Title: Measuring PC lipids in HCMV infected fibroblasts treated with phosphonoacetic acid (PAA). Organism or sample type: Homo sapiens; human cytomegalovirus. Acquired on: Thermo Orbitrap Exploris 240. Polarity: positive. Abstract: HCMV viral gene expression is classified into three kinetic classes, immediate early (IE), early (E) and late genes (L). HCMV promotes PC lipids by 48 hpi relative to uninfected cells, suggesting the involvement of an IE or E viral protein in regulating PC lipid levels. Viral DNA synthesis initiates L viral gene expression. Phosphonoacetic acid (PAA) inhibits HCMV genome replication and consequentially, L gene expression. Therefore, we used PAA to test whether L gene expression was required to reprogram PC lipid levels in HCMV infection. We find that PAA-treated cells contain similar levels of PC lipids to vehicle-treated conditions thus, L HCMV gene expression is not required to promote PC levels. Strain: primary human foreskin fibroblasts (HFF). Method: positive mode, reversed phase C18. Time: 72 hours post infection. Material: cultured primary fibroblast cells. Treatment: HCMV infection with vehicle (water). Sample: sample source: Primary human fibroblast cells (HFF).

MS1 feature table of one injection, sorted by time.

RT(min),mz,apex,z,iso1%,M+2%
10.53,424.8971,8.1e4,-,-,-
10.54,213.2042,5.9e4,-,-,-
10.56,1473.9747,3.3e5,1,77,49
10.56,1495.9572,1.8e5,1,113,-
10.56,626.2822,8.2e4,-,-,-
10.56,207.1856,6.4e4,-,-,-
10.58,1451.9917,5.3e5,1,93,52
10.58,872.6505,9.3e4,-,-,-
10.58,591.4366,7.6e4,-,-,-
10.59,1430.0105,2.9e5,1,92,30
10.59,928.7722,2.3e5,-,-,-
10.59,718.8367,6.2e4,-,-,-
10.59,438.3785,6.2e4,-,-,-
10.59,210.1852,6.1e4,-,-,-
10.59,783.5731,6.0e4,-,-,-
10.61,1455.0069,8.9e4,-,-,-
10.61,1497.0502,7.5e4,-,-,-
10.61,902.7526,6.8e4,-,-,-
10.61,384.3471,6.8e4,-,-,-
10.61,700.2532,6.2e4,-,-,-
10.62,805.5496,2.6e5,-,-,-
10.62,906.2590,1.0e5,-,-,-
10.62,978.7876,8.5e4,-,-,-
10.62,369.3516,8.0e4,-,-,-
10.62,485.4672,6.0e4,-,-,-
10.64,632.6338,1.7e5,1,51,-
10.64,660.6141,9.4e4,-,-,-
10.66,954.7884,2.2e5,-,-,-
10.66,577.4210,9.2e4,-,-,-
10.66,592.4576,6.7e4,-,-,-
10.66,898.7253,6.5e4,-,-,-
10.67,929.7759,1.4e5,1,52,-
10.67,313.1434,6.3e4,-,-,-
10.67,544.1376,6.2e4,-,-,-
10.69,1473.0527,2.9e5,1,93,-
10.69,624.2358,1.1e5,-,-,-
10.69,1499.9895,1.1e5,-,-,-
10.69,211.1937,7.0e4,-,-,-
10.69,705.4197,6.4e4,-,-,-
10.70,570.4574,1.1e5,-,-,-
10.72,1478.0073,1.6e5,1,89,48
10.72,1346.4310,1.5e5,1,87,96
10.72,1303.3649,1.1e5,1,95,-
10.72,612.1826,6.1e4,-,-,-
10.74,955.7913,1.9e5,-,-,-
10.74,558.4513,6.9e4,-,-,-
10.74,453.4782,6.5e4,-,-,-
10.75,482.4047,1.3e5,-,-,-
10.75,1461.0528,1.2e5,1,86,-
10.77,422.3265,8.1e4,-,-,-
10.77,562.4463,7.5e4,-,-,-
10.78,1423.0359,9.2e4,1,87,-
10.78,220.2059,6.0e4,-,-,-
10.80,740.6765,1.6e5,1,36,-
10.80,423.3259,1.0e5,-,-,-
10.80,1427.9923,7.0e4,-,-,-
10.80,540.4470,6.6e4,-,-,-
10.82,1499.0672,1.1e5,1,71,-
10.82,467.3824,8.7e4,-,-,-
10.82,560.8711,8.5e4,-,-,-
10.82,626.2821,7.7e4,-,-,-
10.82,510.0525,7.1e4,-,-,-
10.82,1450.9783,6.8e4,-,-,-
10.83,1455.0115,1.1e5,1,91,-
10.83,592.4571,9.3e4,-,-,-
10.83,206.1903,8.3e4,-,-,-
10.83,369.3517,6.3e4,-,-,-
10.85,1450.0558,1.3e5,1,44,-
10.87,476.9067,6.3e4,-,-,-
10.87,533.4394,6.0e4,-,-,-
10.88,485.4671,6.1e4,-,-,-
10.88,612.1822,6.0e4,-,-,-
10.90,766.6917,2.2e5,1,60,-
10.90,850.7859,1.2e5,1,62,-
10.90,530.4202,9.0e4,-,-,-
10.90,822.7542,7.5e4,-,-,-
10.90,779.5566,7.2e4,-,-,-
10.90,467.4935,6.1e4,-,-,-
10.90,238.1025,6.0e4,-,-,-
10.91,836.7708,7.5e4,-,-,-
10.91,821.1901,7.1e4,-,-,-
10.91,258.2701,6.9e4,-,-,-
10.91,237.1963,6.5e4,-,-,-
10.91,782.5675,6.0e4,-,-,-
10.93,1475.0664,3.7e5,1,81,46
10.93,1502.0065,1.3e5,1,92,71
10.93,808.7394,1.1e5,-,-,-
10.93,1523.9875,6.9e4,-,-,-
10.93,251.1641,6.3e4,-,-,-
10.95,1480.0230,2.5e5,1,76,37
10.95,1458.0415,1.0e5,1,106,-
10.95,760.8219,6.3e4,-,-,-
10.96,489.3127,1.2e5,-,-,-
10.96,394.3465,7.1e4,-,-,-
10.96,838.8381,6.7e4,-,-,-
10.96,815.6990,6.1e4,-,-,-
10.96,531.4621,5.9e4,-,-,-
10.98,980.8040,8.3e4,-,-,-
10.98,318.2442,7.7e4,-,-,-
10.98,1452.9976,7.0e4,-,-,-
10.98,1524.9919,6.9e4,-,-,-
10.99,699.2560,1.0e5,-,-,-
10.99,835.7587,6.7e4,-,-,-
11.01,700.6266,1.9e5,-,-,-
11.01,1377.3833,1.4e5,1,132,-
11.01,862.7853,1.0e5,-,-,-
11.01,1420.4523,8.8e4,-,-,-
11.01,712.4864,8.6e4,-,-,-
11.01,468.3890,7.6e4,-,-,-
11.01,510.0515,6.0e4,-,-,-
11.03,1421.4499,1.3e5,1,105,106
11.03,443.2195,8.0e4,-,-,-
11.03,848.7687,6.8e4,-,-,-
11.03,762.2199,6.5e4,-,-,-
11.04,792.7073,2.4e5,1,51,-
11.04,834.7540,1.6e5,-,-,-
11.04,446.8876,1.5e5,-,-,-
11.04,876.8006,1.3e5,1,64,-
11.04,556.2546,6.8e4,-,-,-
11.09,558.4514,6.4e4,-,-,-
11.11,780.7076,9.4e4,-,-,-
11.12,352.8976,1.7e5,-,-,-
11.12,908.2575,7.6e4,-,-,-
11.12,787.6044,6.8e4,-,-,-
11.12,651.8662,6.0e4,-,-,-
11.14,818.7233,1.6e5,1,59,-
11.14,496.4198,7.7e4,-,-,-
11.14,445.1198,6.3e4,-,-,-
11.14,712.4858,6.0e4,-,-,-
11.15,902.8170,1.1e5,-,-,-
11.15,550.4101,7.0e4,-,-,-
11.15,907.2606,6.7e4,-,-,-
11.15,384.3469,5.9e4,-,-,-
11.17,544.1375,7.3e4,-,-,-
11.19,278.2455,6.0e4,-,-,-
11.20,626.2821,1.0e5,-,-,-
11.20,903.8203,9.1e4,-,-,-
11.20,838.8380,9.0e4,-,-,-
11.20,236.1726,7.1e4,-,-,-
11.22,625.2360,8.9e4,-,-,-
11.22,610.6242,7.7e4,-,-,-
11.22,471.2243,6.4e4,-,-,-
11.23,806.7228,1.4e5,-,-,-
11.23,719.4362,1.0e5,-,-,-
11.23,517.4467,7.6e4,-,-,-
11.23,559.4934,6.6e4,-,-,-
11.23,217.1070,6.6e4,-,-,-
11.25,768.7072,5.3e5,1,50,23
11.25,901.6470,3.5e5,1,71,-
11.25,852.8014,3.4e5,1,62,-
11.25,810.7542,3.0e5,1,44,-
11.25,839.7893,1.8e5,-,-,-
11.25,824.7692,1.5e5,-,-,-
11.25,738.5492,9.1e4,-,-,-
11.27,838.7844,2.1e5,-,-,-
11.27,978.7892,1.8e5,-,-,-
11.27,1451.4023,1.6e5,1,121,-
11.27,592.4571,7.2e4,-,-,-
11.28,1497.4695,1.4e5,-,-,-
11.28,872.6503,8.5e4,-,-,-
11.28,577.4212,7.4e4,-,-,-
11.28,687.2017,7.4e4,-,-,-
11.30,705.4207,8.8e4,-,-,-
11.30,862.6478,7.6e4,-,-,-
11.30,244.2270,7.1e4,-,-,-
11.31,369.3517,3.3e5,-,-,-
11.31,520.4356,7.8e4,-,-,-
11.31,251.1641,7.2e4,-,-,-
11.33,871.6475,1.6e5,-,-,-
11.33,510.0521,7.5e4,-,-,-
11.33,451.3752,6.9e4,-,-,-
11.33,531.4620,6.6e4,-,-,-
11.35,878.8166,6.0e5,1,80,27
11.35,836.7702,5.2e5,1,61,-
11.35,864.8002,3.7e5,1,71,-
11.35,850.7859,3.1e5,1,76,-
11.35,799.6783,2.0e5,1,55,-
11.35,564.4257,9.2e4,-,-,-
11.35,574.4463,8.4e4,-,-,-
11.35,394.3465,6.0e4,-,-,-
11.36,982.8192,9.8e4,1,73,-
11.36,832.7385,6.1e4,-,-,-
11.38,467.3822,7.7e4,-,-,-
11.38,547.4182,6.9e4,-,-,-
11.40,760.8213,8.5e4,-,-,-
11.41,240.2322,7.8e4,-,-,-
11.43,778.5537,1.1e5,-,-,-
11.43,467.4933,8.1e4,-,-,-
11.43,980.8627,6.5e4,-,-,-
11.44,844.7388,1.4e5,1,50,-
11.46,904.8323,7.1e5,1,73,25
11.46,862.7857,6.1e5,1,65,-
11.46,876.8014,4.4e5,1,62,-
11.46,825.6937,2.1e5,1,66,-
11.46,894.7545,1.3e5,1,79,-
11.46,978.8480,1.0e5,-,-,-
11.46,928.8326,1.0e5,-,-,-
11.46,680.7029,8.0e4,-,-,-
11.46,517.4464,7.7e4,-,-,-
11.46,824.7706,6.6e4,-,-,-
11.46,718.8366,6.0e4,-,-,-
11.48,890.8168,5.5e5,1,57,-
11.48,566.8881,2.0e5,-,-,-
11.48,782.7226,1.6e5,1,52,-
11.48,938.8169,8.0e4,-,-,-
11.48,492.8836,6.6e4,-,-,-
11.48,625.2369,6.4e4,-,-,-
11.49,841.6681,9.4e4,-,-,-
11.51,688.6029,3.8e5,1,34,-
11.51,730.6498,1.6e5,-,-,-
11.52,772.6965,1.4e5,-,-,-
11.52,744.6649,1.1e5,-,-,-
11.52,530.4201,9.4e4,-,-,-
11.52,558.4510,7.5e4,-,-,-
11.52,468.0053,7.4e4,-,-,-
11.52,821.1901,6.7e4,-,-,-
11.52,318.2445,6.4e4,-,-,-
11.54,870.7542,2.8e5,1,50,-
11.54,710.5902,2.1e5,1,28,-
11.54,1525.4206,1.5e5,1,151,-
11.54,920.7695,1.2e5,-,-,-
11.54,940.8301,7.7e4,-,-,-
11.54,912.8017,7.3e4,-,-,-
11.54,238.1671,6.4e4,-,-,-
11.56,930.8480,3.5e5,1,87,-
11.56,916.8325,2.6e5,-,-,-
11.56,902.8169,2.6e5,-,-,-
11.57,808.7388,3.3e5,1,71,-
11.57,893.8348,1.0e5,-,-,-
11.57,1570.4888,1.0e5,-,-,-
11.59,888.8013,4.3e5,1,60,-
11.59,708.6650,1.6e5,1,36,-
11.59,851.7101,1.4e5,1,58,-
11.59,419.3157,1.2e5,-,-,-
11.59,577.4211,1.1e5,-,-,-
11.59,921.7733,9.2e4,-,-,-
11.59,424.8967,8.7e4,-,-,-
11.59,582.8621,8.2e4,-,-,-
11.59,791.5621,8.1e4,-,-,-
11.59,955.8524,6.2e4,-,-,-
11.60,643.5422,2.8e5,1,52,-
11.60,722.6812,2.7e5,1,52,-
11.60,903.8205,1.7e5,-,-,-
11.60,694.6496,1.2e5,-,-,-
11.60,835.2397,1.1e5,-,-,-
11.60,867.6847,8.5e4,-,-,-
11.62,680.6339,2.6e5,1,58,-
11.62,638.5872,1.5e5,-,-,-
11.62,443.2196,8.8e4,-,-,-
11.62,705.4203,7.9e4,-,-,-
11.62,753.5681,7.0e4,-,-,-
11.62,237.1961,6.6e4,-,-,-
11.64,938.8176,1.1e5,1,87,-
11.64,217.1071,9.1e4,-,-,-
11.65,518.3837,1.1e5,-,-,-
11.65,515.8909,1.0e5,-,-,-
11.65,981.8677,1.0e5,-,-,-
11.65,761.5884,9.7e4,-,-,-
11.65,533.4024,6.6e4,-,-,-
11.65,300.0721,6.5e4,-,-,-
11.65,651.8663,6.1e4,-,-,-
11.65,354.8947,5.9e4,-,-,-
11.68,664.6028,2.8e5,1,63,-
11.68,311.2344,9.0e4,-,-,-
11.68,687.2022,8.0e4,-,-,-
11.68,213.2042,6.5e4,-,-,-
11.70,872.7701,6.2e5,1,54,-
11.70,866.8130,5.8e5,1,71,-
11.70,852.8015,5.3e5,1,58,-
11.70,834.7544,5.3e5,1,50,19
11.70,801.6940,4.5e5,1,32,-
11.70,914.8167,2.5e5,1,55,-
11.70,706.6499,1.8e5,1,72,-
11.70,720.6654,1.6e5,-,-,-
11.70,748.6968,1.5e5,1,76,-
11.70,877.7250,1.3e5,1,65,-
11.70,738.5499,1.1e5,-,-,-
11.70,624.8466,1.0e5,-,-,-
11.70,550.4100,9.6e4,-,-,-
11.70,379.9163,9.4e4,-,-,-
11.70,444.4047,9.0e4,-,-,-
11.72,1216.0952,4.6e5,1,74,-
11.72,656.6341,3.1e5,-,-,-
11.72,698.6811,1.6e5,-,-,-
11.72,670.6498,1.4e5,-,-,-
11.73,784.6964,7.1e5,1,48,20
11.73,741.6291,4.5e5,1,42,-
11.73,735.5474,3.3e5,-,-,-
11.73,956.8639,2.8e5,-,-,-
11.73,1109.8511,1.3e5,-,-,-
11.73,510.0526,9.5e4,-,-,-
11.75,289.2097,1.6e5,-,-,-
11.75,221.1173,1.1e5,-,-,-
11.75,201.2043,1.0e5,-,-,-
11.75,562.4465,9.4e4,-,-,-
11.76,685.4353,7.5e4,-,-,-
11.78,827.7095,7.7e5,1,65,26
11.78,297.2188,1.7e5,-,-,-
11.78,362.9263,1.7e5,-,-,-
11.78,968.8636,1.5e5,-,-,-
11.78,546.4516,1.3e5,-,-,-
11.78,485.4675,9.8e4,-,-,-
11.78,205.0859,7.1e4,-,-,-
11.80,1572.4274,7.4e5,1,130,-
11.80,843.6841,3.2e5,1,80,-
11.80,980.8626,1.6e5,-,-,-
11.80,1599.4408,1.3e5,1,155,-
11.80,1644.5052,1.2e5,-,-,-
11.81,710.6806,6.8e5,1,55,-
11.81,661.5321,4.0e5,1,52,-
11.81,860.7697,3.3e5,1,50,-
11.81,1035.8345,3.0e5,1,76,-
11.81,896.7694,3.0e5,1,80,-
11.81,753.5679,1.2e5,-,-,-
11.81,680.7027,8.1e4,-,-,-
11.83,1268.1263,7.6e5,1,81,-
11.83,386.3784,1.4e5,-,-,-
11.83,515.8910,1.2e5,-,-,-
11.83,520.4355,9.7e4,-,-,-
11.83,559.4936,9.4e4,-,-,-
11.83,699.2561,8.4e4,-,-,-
11.83,422.3268,8.4e4,-,-,-
11.85,746.6809,5.7e5,1,58,-
11.85,760.6958,5.2e5,1,50,-
11.85,695.5739,5.2e5,1,56,-
11.85,596.6085,1.4e5,-,-,-
11.85,711.5472,1.3e5,-,-,-
11.85,712.5507,1.1e5,-,-,-
11.86,425.4464,1.1e5,-,-,-
11.88,869.6993,4.4e5,1,68,32
11.88,928.8327,2.1e5,1,83,-
11.88,957.8674,2.1e5,-,-,-
11.88,546.4150,1.5e5,-,-,-
11.88,946.8412,1.2e5,-,-,-
11.89,922.7859,6.0e5,1,56,-
11.89,1006.8791,2.0e5,-,-,-
11.89,964.8330,1.9e5,-,-,-
11.89,992.8626,1.4e5,-,-,-
11.89,660.6141,1.0e5,-,-,-
11.89,726.5019,9.7e4,-,-,-
11.91,810.7546,3.3e5,1,61,-
11.91,895.8511,1.4e5,-,-,-
11.91,786.6005,9.4e4,-,-,-
11.93,734.6806,8.1e5,1,51,-
11.93,776.7282,5.8e5,1,67,-
11.93,697.5897,5.7e5,1,56,-
11.93,800.7277,5.3e5,1,72,29
11.93,748.6959,4.9e5,1,57,-
11.93,772.6963,4.3e5,1,79,-
11.93,721.5894,4.1e5,1,51,-
11.93,762.7122,4.1e5,1,49,-
11.93,786.7116,3.8e5,1,56,-
11.93,852.8020,1.6e5,-,-,-
11.93,248.0255,1.1e5,-,-,-
11.93,582.8620,8.9e4,-,-,-
11.93,560.8711,7.0e4,-,-,-
11.94,719.6445,2.6e5,-,-,-
11.94,1320.1589,1.9e5,1,79,-
11.94,678.6184,1.5e5,-,-,-
11.94,282.2216,1.4e5,-,-,-
11.94,624.8465,8.6e4,-,-,-
11.94,530.4201,7.6e4,-,-,-
11.96,687.5475,4.4e5,1,71,-
11.96,1316.2056,3.5e5,-,-,-
11.96,954.8486,3.0e5,1,63,-
11.96,1315.2026,1.9e5,-,-,-
11.96,654.3134,1.3e5,-,-,-
11.96,488.8722,1.2e5,-,-,-
11.96,919.7151,1.1e5,-,-,-
11.96,206.1904,1.1e5,-,-,-
11.96,719.4364,8.7e4,-,-,-
11.96,611.1849,8.4e4,-,-,-
11.97,982.8790,4.7e5,1,73,-
11.97,1061.8503,3.8e5,1,51,-
11.97,940.8327,3.7e5,1,87,-
11.97,895.7145,2.6e5,1,75,-
11.97,903.7415,2.2e5,1,70,-
11.97,633.5580,1.9e5,-,-,-
11.97,906.2586,9.9e4,-,-,-
11.97,761.5882,8.6e4,-,-,-
11.97,210.1854,7.8e4,-,-,-
11.97,512.4152,6.8e4,-,-,-
11.99,930.8480,8.2e5,1,62,-
11.99,920.8624,6.6e5,1,60,16
11.99,879.7410,5.8e5,1,55,23
11.99,968.8632,3.4e5,1,69,-
11.99,948.8013,2.7e5,1,79,-
11.99,879.8204,2.7e5,-,-,-
11.99,649.5918,1.1e5,-,-,-
11.99,1032.8952,9.8e4,-,-,-
11.99,624.2357,8.6e4,-,-,-
12.02,453.3668,1.1e5,-,-,-
12.02,482.4045,9.1e4,-,-,-
12.02,592.4569,8.0e4,-,-,-
12.04,966.8482,2.8e5,1,70,-
12.04,1673.4591,1.6e5,1,153,-
12.04,929.7558,1.3e5,-,-,-
12.04,886.7863,1.3e5,-,-,-
12.04,520.4359,8.9e4,-,-,-
12.04,577.4208,8.9e4,-,-,-
